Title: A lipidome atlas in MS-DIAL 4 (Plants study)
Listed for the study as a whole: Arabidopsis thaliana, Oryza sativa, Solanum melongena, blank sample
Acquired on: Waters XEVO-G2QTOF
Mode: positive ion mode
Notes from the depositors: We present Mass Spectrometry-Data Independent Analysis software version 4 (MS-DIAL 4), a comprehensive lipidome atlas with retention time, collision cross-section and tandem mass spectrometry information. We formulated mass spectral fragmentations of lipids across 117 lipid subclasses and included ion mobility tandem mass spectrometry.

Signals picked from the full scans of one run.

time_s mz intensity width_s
635 156.139 5.0e2 3
635 1001.890 3.3e2 2
635 756.760 3.1e2 1
635 1054.946 2.9e2 2
635 902.848 2.7e2 2
635 147.932 1.7e3 10
635 171.148 1.1e3 1
635 977.712 7.1e2 2
635 715.495 4.9e2 2
635 1042.956 3.5e2 5
635 193.144 3.4e2 7
635 929.879 8.2e2 4
635 1057.938 6.3e2 4
635 954.877 5.9e2 5
635 989.928 4.7e2 7
636 449.341 1.0e3 10
636 954.909 8.2e2 8
636 167.036 5.9e2 11
636 714.496 5.1e2 10
636 103.115 3.5e2 1
636 169.135 3.4e2 10
636 1259.068 8.2e2 5
636 1001.710 4.0e2 5
637 1003.723 9.6e2 5
637 1260.042 9.5e2 7
637 872.573 8.4e2 9
637 428.385 4.9e2 10
637 139.124 4.7e2 17
637 810.780 2.9e2 7
638 865.839 1.1e3 9
638 942.894 1.0e3 8
638 915.754 9.8e2 6
638 893.544 4.6e2 8
638 957.860 2.9e2 8
638 209.082 2.8e2 8
639 919.828 1.3e3 7
639 866.857 1.3e3 8
639 551.549 9.2e2 7
639 171.151 8.9e2 8
639 338.335 5.1e2 10
